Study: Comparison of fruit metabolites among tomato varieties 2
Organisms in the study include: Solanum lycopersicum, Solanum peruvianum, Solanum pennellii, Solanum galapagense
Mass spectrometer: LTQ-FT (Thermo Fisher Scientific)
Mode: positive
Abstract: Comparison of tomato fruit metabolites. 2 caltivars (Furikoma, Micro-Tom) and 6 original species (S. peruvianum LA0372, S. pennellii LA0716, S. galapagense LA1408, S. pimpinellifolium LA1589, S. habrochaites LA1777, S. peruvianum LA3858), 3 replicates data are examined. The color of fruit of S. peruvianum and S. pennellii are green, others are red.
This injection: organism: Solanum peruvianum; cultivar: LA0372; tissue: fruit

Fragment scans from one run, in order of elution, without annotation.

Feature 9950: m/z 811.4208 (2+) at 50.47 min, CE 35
[666.1974, 14],
[667.0070, 5],
[680.2715, 49],
[680.9614, 16],
[722.8152, 12],
[723.5445, 6],
[728.0926, 8],
[736.7834, 100],
[737.5017, 31],
[788.3519, 18],
[789.0453, 8],
[793.4363, 5],
[794.1695, 6],
[1065.4863, 4],
[1066.5612, 8],
[1164.5154, 9],
[1165.5195, 20],
[1166.4915, 4],
[1222.5460, 8],
[1223.6780, 4]

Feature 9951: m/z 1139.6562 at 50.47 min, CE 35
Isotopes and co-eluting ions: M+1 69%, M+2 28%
[1010.6168, 3],
[1081.5496, 100],
[1111.6473, 3],
[1121.5796, 38]

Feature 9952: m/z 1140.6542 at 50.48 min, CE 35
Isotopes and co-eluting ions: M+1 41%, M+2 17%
[1010.5037, 3],
[1011.5144, 4],
[1054.6348, 4],
[1081.5931, 86],
[1082.5648, 100],
[1121.6123, 32],
[1122.5667, 43]

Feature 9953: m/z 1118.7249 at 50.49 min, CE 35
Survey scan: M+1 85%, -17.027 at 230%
[509.1152, 76],
[654.4595, 10],
[694.2122, 29],
[750.4732, 65],
[829.5909, 100],
[836.2410, 13],
[910.2532, 10],
[1008.2554, 77],
[1044.8042, 25],
[1073.0557, 24],
[1100.7800, 47]

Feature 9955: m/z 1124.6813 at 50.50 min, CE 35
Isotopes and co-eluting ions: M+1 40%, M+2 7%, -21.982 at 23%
[995.6133, 6],
[1038.6403, 3],
[1065.5972, 18],
[1066.5752, 100],
[1096.6287, 4],
[1106.0854, 8],
[1106.7219, 20]

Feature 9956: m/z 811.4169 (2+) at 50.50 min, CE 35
[666.2492, 14],
[667.0319, 3],
[679.8033, 10],
[680.4620, 43],
[722.9476, 14],
[727.7186, 3],
[728.6570, 3],
[736.7604, 100],
[737.4434, 29],
[788.5333, 19],
[793.2639, 6],
[793.9986, 9],
[802.0314, 5],
[995.4924, 4],
[1065.4269, 5],
[1066.4633, 7],
[1067.4917, 4],
[1164.5562, 9],
[1165.5457, 16],
[1166.5983, 6],
[1222.5547, 7],
[1223.5618, 3]

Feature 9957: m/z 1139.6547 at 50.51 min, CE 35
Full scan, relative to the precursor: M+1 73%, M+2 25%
[1010.4839, 4],
[1081.5413, 100],
[1121.5449, 37]

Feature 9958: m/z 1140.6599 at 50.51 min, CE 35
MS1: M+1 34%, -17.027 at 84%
[1011.6106, 3],
[1081.5366, 54],
[1082.5830, 100],
[1112.7067, 3],
[1121.5894, 18],
[1122.5681, 40]

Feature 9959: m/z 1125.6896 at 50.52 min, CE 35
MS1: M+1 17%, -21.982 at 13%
[995.5986, 4],
[996.6902, 7],
[1039.6412, 3],
[1065.8606, 6],
[1066.6719, 40],
[1067.6306, 100],
[1097.5583, 4],
[1106.6143, 10],
[1107.6279, 29]

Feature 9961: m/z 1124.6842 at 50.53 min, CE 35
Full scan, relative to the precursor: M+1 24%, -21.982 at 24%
[995.6096, 7],
[1038.5725, 4],
[1065.8496, 19],
[1066.6606, 100],
[1096.5142, 5],
[1106.5276, 28]

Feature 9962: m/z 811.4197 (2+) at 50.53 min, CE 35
[666.2516, 10],
[667.0439, 4],
[680.2440, 46],
[680.9468, 17],
[722.9556, 13],
[728.1730, 4],
[736.4671, 18],
[737.0672, 100],
[738.0200, 4],
[788.5002, 22],
[793.6246, 11],
[1065.4596, 3],
[1066.4919, 8],
[1164.6077, 5],
[1165.5598, 16],
[1166.5297, 6],
[1221.4474, 3],
[1222.5369, 7]

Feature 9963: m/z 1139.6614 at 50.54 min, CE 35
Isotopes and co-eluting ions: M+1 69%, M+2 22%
[1010.4452, 3],
[1081.5118, 100],
[1082.4830, 5],
[1111.5356, 3],
[1121.5999, 40]

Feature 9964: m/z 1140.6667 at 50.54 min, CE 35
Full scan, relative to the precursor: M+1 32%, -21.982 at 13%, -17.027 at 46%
[1011.5499, 4],
[1081.5627, 60],
[1082.5292, 100],
[1121.6125, 21],
[1122.5977, 37]

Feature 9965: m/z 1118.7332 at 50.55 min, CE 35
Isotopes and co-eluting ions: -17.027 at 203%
[324.3303, 25],
[432.0656, 45],
[543.0978, 22],
[609.1723, 22],
[632.3004, 8],
[679.4584, 27],
[833.6876, 14],
[850.0621, 43],
[892.6819, 30],
[893.4381, 20],
[1011.4681, 35],
[1026.7378, 24],
[1033.9064, 53],
[1045.2507, 24],
[1072.3030, 100],
[1100.1511, 15]

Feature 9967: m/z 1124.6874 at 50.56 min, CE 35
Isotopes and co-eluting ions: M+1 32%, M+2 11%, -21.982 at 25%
[994.7144, 3],
[995.6383, 6],
[1038.6334, 3],
[1065.7825, 31],
[1066.6566, 100],
[1096.7112, 4],
[1105.8517, 7],
[1106.5996, 23]

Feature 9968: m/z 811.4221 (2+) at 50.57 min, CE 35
[308.2865, 3],
[666.3180, 11],
[680.2069, 36],
[681.0104, 15],
[723.0131, 13],
[728.3118, 6],
[736.8771, 100],
[737.8670, 7],
[788.2905, 14],
[788.9457, 6],
[793.5553, 7],
[794.5686, 4],
[802.0889, 5],
[995.4793, 3],
[1065.7635, 4],
[1066.4855, 7],
[1164.4644, 7],
[1165.4463, 17],
[1166.5134, 6],
[1222.5427, 8]

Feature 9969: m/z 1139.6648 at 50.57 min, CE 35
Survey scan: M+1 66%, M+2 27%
[1010.4724, 4],
[1081.5447, 100],
[1082.6886, 3],
[1121.5786, 40]

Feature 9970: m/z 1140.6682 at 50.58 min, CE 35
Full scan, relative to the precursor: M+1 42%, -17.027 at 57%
[1010.5381, 5],
[1011.5366, 4],
[1081.6403, 100],
[1082.5632, 96],
[1111.5219, 4],
[1121.5580, 39],
[1122.5833, 39]

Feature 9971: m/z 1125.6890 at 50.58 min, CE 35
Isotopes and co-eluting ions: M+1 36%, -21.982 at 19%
[995.5857, 3],
[996.6417, 7],
[1039.6962, 3],
[1066.5632, 32],
[1067.6147, 100],
[1097.6547, 3],
[1106.8248, 8],
[1107.6827, 25]

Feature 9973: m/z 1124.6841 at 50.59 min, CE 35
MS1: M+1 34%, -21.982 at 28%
[994.5618, 4],
[995.6125, 7],
[1038.6288, 5],
[1065.6654, 38],
[1066.6256, 100],
[1067.6693, 3],
[1096.5923, 3],
[1105.7551, 10],
[1106.6440, 23]

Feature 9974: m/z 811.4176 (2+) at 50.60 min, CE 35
[308.2081, 4],
[666.2549, 18],
[666.9810, 6],
[680.2384, 53],
[680.9932, 18],
[722.8378, 16],
[723.5368, 5],
[728.2415, 11],
[736.7401, 100],
[737.3952, 45],
[788.3446, 22],
[789.1098, 9],
[793.6959, 12],
[802.0827, 6],
[995.4978, 4],
[1065.4308, 5],
[1066.4341, 9],
[1067.5455, 4],
[1164.5205, 10],
[1165.5377, 17],
[1166.5088, 9],
[1221.7258, 5],
[1222.5465, 10]

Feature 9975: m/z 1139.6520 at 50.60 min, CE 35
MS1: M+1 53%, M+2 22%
[1010.5283, 4],
[1053.4977, 3],
[1081.5386, 100],
[1111.6592, 3],
[1121.5881, 39]

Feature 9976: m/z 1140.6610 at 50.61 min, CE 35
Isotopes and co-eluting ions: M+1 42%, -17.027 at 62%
[1010.5225, 3],
[1011.6111, 4],
[1054.5747, 3],
[1081.6398, 100],
[1082.6072, 87],
[1111.5757, 3],
[1121.6134, 33],
[1122.5985, 37]

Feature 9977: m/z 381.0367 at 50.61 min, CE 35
[311.9986, 29],
[312.9953, 100]

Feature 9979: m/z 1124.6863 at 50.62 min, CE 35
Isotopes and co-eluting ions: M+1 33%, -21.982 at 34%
[995.6274, 7],
[1038.5981, 5],
[1065.7966, 26],
[1066.6517, 100],
[1067.6968, 4],
[1096.6252, 4],
[1105.9166, 5],
[1106.6453, 25]

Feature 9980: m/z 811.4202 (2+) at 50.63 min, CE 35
[666.1978, 12],
[666.9242, 4],
[680.2768, 48],
[680.9733, 13],
[722.9547, 16],
[728.1242, 5],
[736.8406, 100],
[737.5558, 29],
[788.5086, 22],
[793.6851, 12],
[801.8773, 3],
[995.5043, 5],
[1065.6991, 5],
[1066.5210, 7],
[1164.5168, 6],
[1165.5059, 20],
[1166.5835, 5],
[1221.6010, 4],
[1222.5332, 8],
[1223.5742, 4]

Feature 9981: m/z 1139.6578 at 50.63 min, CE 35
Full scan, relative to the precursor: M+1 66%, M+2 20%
[1010.5029, 5],
[1053.5070, 3],
[1081.5679, 100],
[1121.5796, 39]

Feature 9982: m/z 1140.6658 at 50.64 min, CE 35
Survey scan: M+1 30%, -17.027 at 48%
[1011.5657, 5],
[1054.5920, 3],
[1081.6543, 39],
[1082.5736, 100],
[1112.5580, 3],
[1121.7994, 16],
[1122.6155, 44]

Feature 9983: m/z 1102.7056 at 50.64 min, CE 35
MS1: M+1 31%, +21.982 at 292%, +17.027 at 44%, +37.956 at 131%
[357.3204, 5],
[372.3288, 5],
[391.3323, 7],
[485.2898, 18],
[486.2731, 18],
[487.3980, 5],
[504.2100, 6],
[536.3007, 5],
[607.4071, 6],
[608.3834, 13],
[647.4805, 26],
[648.2726, 21],
[665.2634, 68],
[666.2811, 100],
[834.3088, 4],
[835.2743, 5],
[892.4862, 12],
[893.5052, 6],
[971.4255, 3],
[989.3795, 4],
[1043.4786, 5],
[1044.3308, 20],
[1074.5366, 4],
[1084.4175, 53]

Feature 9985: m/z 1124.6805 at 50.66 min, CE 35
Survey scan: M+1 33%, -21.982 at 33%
[995.6005, 7],
[1038.6770, 3],
[1065.5641, 22],
[1066.5946, 100],
[1067.6481, 3],
[1096.6251, 4],
[1105.7073, 5],
[1106.6624, 24]

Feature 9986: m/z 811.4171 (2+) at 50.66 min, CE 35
[308.3125, 4],
[666.2471, 15],
[667.0197, 5],
[680.4315, 66],
[722.4894, 4],
[723.2010, 13],
[727.8242, 4],
[728.4988, 5],
[736.4361, 22],
[737.0396, 100],
[738.0165, 6],
[788.0973, 3],
[788.7221, 26],
[793.6756, 14],
[802.0994, 6],
[1065.5968, 5],
[1066.5325, 7],
[1067.5460, 3],
[1164.5641, 8],
[1165.5273, 20],
[1166.5361, 7],
[1222.5422, 10]

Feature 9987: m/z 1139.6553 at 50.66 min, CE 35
[1010.4843, 4],
[1081.5510, 100],
[1082.5419, 4],
[1121.5769, 41]

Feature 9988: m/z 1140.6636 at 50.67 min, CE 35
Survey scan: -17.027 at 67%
[1011.5813, 3],
[1081.6318, 43],
[1082.5765, 100],
[1121.5793, 12],
[1122.5823, 48]

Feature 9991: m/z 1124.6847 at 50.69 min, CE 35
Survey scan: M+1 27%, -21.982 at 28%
[995.5923, 7],
[1038.6060, 4],
[1065.8119, 27],
[1066.6409, 100],
[1067.6956, 4],
[1096.7091, 4],
[1105.7473, 5],
[1106.6050, 25]

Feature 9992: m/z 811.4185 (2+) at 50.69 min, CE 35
[666.2134, 13],
[667.0091, 6],
[680.3784, 65],
[681.3586, 6],
[722.8218, 12],
[723.4800, 4],
[728.0652, 7],
[736.8017, 100],
[737.4964, 39],
[788.2787, 15],
[788.9775, 9],
[793.7084, 14],
[802.1855, 4],
[995.4239, 5],
[1065.5529, 4],
[1066.4896, 7],
[1164.4510, 9],
[1165.5276, 17],
[1166.5417, 6],
[1221.4971, 3],
[1222.4790, 6]

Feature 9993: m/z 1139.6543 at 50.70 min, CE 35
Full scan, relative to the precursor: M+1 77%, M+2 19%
[1010.5664, 5],
[1081.5413, 100],
[1121.5780, 38]

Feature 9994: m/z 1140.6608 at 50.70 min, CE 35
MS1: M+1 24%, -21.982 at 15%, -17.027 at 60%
[1011.5767, 4],
[1081.6931, 36],
[1082.5936, 100],
[1121.7073, 11],
[1122.5591, 43]

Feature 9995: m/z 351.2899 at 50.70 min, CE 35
[235.2104, 19],
[333.1684, 100]

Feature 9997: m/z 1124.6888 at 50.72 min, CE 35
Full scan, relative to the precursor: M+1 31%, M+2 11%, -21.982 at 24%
[995.5652, 7],
[1038.6443, 4],
[1065.7158, 22],
[1066.5935, 100],
[1067.5955, 4],
[1096.6898, 5],
[1105.8799, 4],
[1106.6562, 28]

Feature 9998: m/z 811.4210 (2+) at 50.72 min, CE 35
[665.7589, 3],
[666.4688, 14],
[680.2913, 57],
[681.0430, 12],
[722.7813, 13],
[723.5198, 6],
[728.2067, 8],
[736.7713, 100],
[737.4719, 32],
[788.2861, 19],
[788.9390, 7],
[793.6216, 14],
[794.5031, 4],
[801.9785, 4],
[995.4086, 4],
[1065.3984, 6],
[1066.4688, 7],
[1164.4907, 9],
[1165.5176, 20],
[1166.5238, 6],
[1221.4993, 3],
[1222.4949, 8]
